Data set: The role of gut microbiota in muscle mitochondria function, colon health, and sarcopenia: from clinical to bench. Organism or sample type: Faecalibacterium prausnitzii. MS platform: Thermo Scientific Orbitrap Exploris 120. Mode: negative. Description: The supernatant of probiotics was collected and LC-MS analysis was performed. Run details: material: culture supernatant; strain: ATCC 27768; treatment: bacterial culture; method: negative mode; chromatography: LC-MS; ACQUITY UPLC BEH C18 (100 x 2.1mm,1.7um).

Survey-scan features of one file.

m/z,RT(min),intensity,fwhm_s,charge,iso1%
332.1,4.34,4.6e5,3,-,-
563.2,4.34,4.1e5,7,1,30
460.2,4.34,3.9e5,5,-,-
487.2,4.34,3.2e5,3,-,-
270.2,4.34,3.2e5,5,-,-
295.0,4.34,2.7e5,5,-,-
352.2,4.34,2.1e5,3,-,-
468.6,4.34,2.0e5,3,-,-
736.8,4.34,2.0e5,4,-,-
574.2,4.34,1.9e5,3,-,-
763.2,4.34,1.9e5,3,-,-
345.6,4.34,1.7e5,3,-,-
389.7,4.34,1.6e5,5,-,-
635.3,4.34,1.4e5,5,-,-
702.8,4.34,1.3e5,5,-,-
261.1,4.36,2.3e6,4,-,-
433.2,4.36,1.7e6,3,1,17
189.0,4.36,9.9e5,4,-,-
477.5,4.36,5.7e5,3,-,-
484.2,4.36,4.2e5,3,-,-
560.2,4.36,3.9e5,4,-,-
489.2,4.36,1.8e5,5,-,-
378.2,4.36,1.7e5,7,-,-
336.1,4.36,1.6e5,3,-,-
478.1,4.36,1.6e5,6,-,-
526.2,4.36,1.4e5,4,-,-
517.2,4.37,2.4e6,3,1,24
372.7,4.37,1.5e6,3,-,-
117.0,4.37,1.4e6,3,-,-
746.4,4.37,1.3e6,3,1,39
629.1,4.37,6.5e5,3,-,-
314.0,4.37,6.4e5,3,-,-
373.2,4.37,6.0e5,3,-,-
283.0,4.37,4.1e5,3,-,-
610.3,4.37,2.3e5,5,-,-
488.6,4.37,2.1e5,3,-,-
444.2,4.37,2.1e5,5,-,-
245.1,4.38,1.9e6,4,-,-
357.0,4.38,8.1e5,5,-,-
247.0,4.38,5.6e5,5,-,-
241.1,4.38,5.3e5,5,-,-
258.1,4.38,4.6e5,3,-,-
361.2,4.38,4.3e5,3,-,-
651.1,4.38,4.3e5,3,-,-
421.2,4.38,3.8e5,3,-,-
317.1,4.38,3.6e5,6,-,-
728.9,4.38,2.9e5,4,1,31
549.8,4.38,2.5e5,4,-,-
729.4,4.38,2.1e5,3,-,-
711.3,4.38,2.1e5,5,-,-
535.7,4.38,2.0e5,3,-,-
421.7,4.38,1.7e5,3,-,-
615.2,4.38,1.6e5,3,-,-
197.0,4.39,2.9e6,3,-,-
391.0,4.39,1.3e6,3,-,-
202.1,4.39,1.1e6,4,-,-
155.0,4.39,7.0e5,5,-,-
338.1,4.39,6.7e5,3,-,-
343.1,4.39,4.7e5,3,-,-
241.0,4.39,4.4e5,5,-,-
217.1,4.39,4.4e5,3,-,-
273.0,4.39,4.3e5,3,-,-
549.3,4.39,3.6e5,3,-,-
169.0,4.39,3.3e5,4,-,-
217.0,4.39,3.2e5,9,-,-
282.2,4.39,3.1e5,4,-,-
383.1,4.39,2.0e5,3,-,-
318.1,4.39,1.9e5,6,-,-
379.1,4.39,1.5e5,3,-,-
466.1,4.39,1.4e5,3,-,-
768.3,4.39,1.4e5,4,-,-
153.0,4.39,1.3e5,5,-,-
412.8,4.39,1.3e5,2,-,-
600.2,4.39,1.3e5,7,-,-
311.0,4.39,1.3e5,3,-,-
407.0,4.40,1.7e6,3,1,16
645.2,4.40,1.6e6,3,1,28
87.0,4.40,1.5e6,11,-,-
227.0,4.40,2.8e5,5,-,-
537.7,4.40,1.9e5,3,-,-
296.0,4.41,1.2e6,5,-,-
289.0,4.41,4.3e5,3,-,-
410.7,4.41,4.2e5,3,-,-
99.0,4.41,3.7e5,7,-,-
590.3,4.41,3.6e5,4,1,47
590.7,4.41,2.6e5,4,-,-
185.0,4.41,2.5e5,5,-,-
457.1,4.41,2.4e5,4,-,-
411.2,4.41,2.3e5,7,-,-
555.2,4.41,2.2e5,5,-,-
229.0,4.41,1.7e5,7,-,-
610.8,4.41,1.7e5,7,-,-
588.8,4.41,1.3e5,5,-,-
597.2,4.42,1.1e6,3,1,24
292.9,4.42,9.5e5,5,-,-
255.2,4.42,4.8e5,23,-,-
314.9,4.42,3.9e5,7,-,-
476.2,4.42,3.1e5,3,-,-
313.5,4.42,2.3e5,5,-,-
414.8,4.42,2.2e5,4,-,-
571.2,4.42,1.7e5,4,-,-
398.9,4.42,1.5e5,5,-,-
628.1,4.43,6.8e5,4,-,-
477.1,4.43,4.7e5,4,-,-
433.1,4.43,4.2e5,5,-,-
770.2,4.43,4.0e5,3,-,-
402.2,4.43,3.8e5,3,-,-
476.7,4.43,2.1e5,3,-,-
184.0,4.43,1.9e5,5,-,-
538.2,4.43,1.6e5,3,-,-
389.1,4.44,1.9e6,3,1,16
672.2,4.44,1.2e6,3,-,-
429.7,4.44,1.0e6,3,-,-
816.3,4.44,8.1e5,3,1,30
596.2,4.44,8.0e5,3,-,-
335.6,4.44,7.0e5,3,-,-
617.2,4.44,5.9e5,3,-,-
596.7,4.44,5.1e5,5,-,-
159.0,4.44,4.8e5,21,-,-
430.2,4.44,4.4e5,3,-,-
816.8,4.44,4.4e5,3,-,-
308.1,4.44,3.8e5,3,-,-
335.2,4.44,3.3e5,7,-,-
449.2,4.44,3.2e5,3,-,-
486.2,4.44,2.5e5,5,-,-
487.1,4.44,1.9e5,3,-,-
660.3,4.44,1.5e5,3,-,-
379.1,4.44,1.4e5,5,-,-
561.2,4.44,1.4e5,3,-,-
486.7,4.44,1.4e5,3,-,-
604.2,4.46,9.7e5,3,1,28
461.1,4.46,3.4e5,3,1,25
860.4,4.46,3.2e5,3,-,-
521.2,4.46,2.4e5,5,-,-
1095.5,4.46,2.3e5,3,1,53
475.2,4.46,2.1e5,5,-,-
439.1,4.46,1.7e5,8,-,-
582.7,4.46,1.6e5,3,-,-
428.2,4.46,1.4e5,4,-,-
333.1,4.46,1.4e5,4,-,-
660.8,4.46,1.3e5,5,-,-
473.1,4.47,7.1e5,3,-,-
601.8,4.47,3.2e5,3,-,-
647.8,4.47,2.9e5,3,-,-
567.7,4.47,2.8e5,3,-,-
519.7,4.47,2.6e5,4,-,-
490.2,4.47,2.4e5,4,-,-
699.1,4.47,2.4e5,4,-,-
492.2,4.47,2.3e5,3,-,-
393.2,4.47,2.3e5,3,-,-
580.2,4.47,2.0e5,3,-,-
264.1,4.47,1.6e5,5,-,-
647.3,4.47,1.5e5,13,-,-
490.7,4.47,1.4e5,3,-,-
658.2,4.47,1.4e5,3,-,-
503.2,4.48,1.9e6,7,-,-
601.1,4.48,1.6e6,3,1,10
567.2,4.48,5.9e5,3,-,-
442.2,4.48,3.8e5,5,-,-
524.7,4.48,3.4e5,4,-,-
357.1,4.48,2.9e5,3,-,-
275.1,4.48,2.8e5,3,-,-
497.0,4.48,2.5e5,4,-,-
706.2,4.48,2.4e5,3,-,-
436.2,4.48,1.8e5,5,-,-
258.0,4.48,1.7e5,5,-,-
553.2,4.48,1.7e5,3,-,-
635.2,4.48,1.5e5,7,-,-
525.2,4.48,1.5e5,5,-,-
575.7,4.48,1.5e5,3,-,-
485.2,4.48,1.5e5,5,-,-
252.6,4.49,2.6e6,3,-,-
357.0,4.49,2.0e6,3,1,6
253.1,4.49,7.4e5,5,-,-
203.1,4.49,5.7e5,3,-,-
517.2,4.49,3.3e5,3,-,-
509.2,4.49,3.1e5,6,-,-
615.2,4.49,2.3e5,3,-,-
597.8,4.49,2.3e5,3,-,-
763.2,4.49,2.2e5,3,-,-
577.2,4.49,1.8e5,3,-,-
885.4,4.49,1.6e5,4,-,-
579.6,4.49,1.4e5,3,-,-
177.0,4.50,1.5e6,28,-,-
333.5,4.50,6.4e5,3,-,-
519.1,4.50,5.5e5,3,-,-
652.2,4.50,2.7e5,3,-,-
435.1,4.50,2.5e5,4,-,-
325.6,4.50,2.1e5,3,-,-
255.0,4.50,2.0e5,5,-,-
336.6,4.51,2.9e6,3,-,-
771.2,4.51,1.7e6,3,1,34
467.2,4.51,7.1e5,3,-,-
412.1,4.51,7.0e5,3,1,17
616.3,4.51,4.9e5,4,-,-
726.4,4.51,4.7e5,2,1,36
602.2,4.51,4.4e5,5,-,-
350.1,4.51,4.3e5,3,-,-
668.1,4.51,3.7e5,3,-,-
558.2,4.51,3.6e5,2,-,-
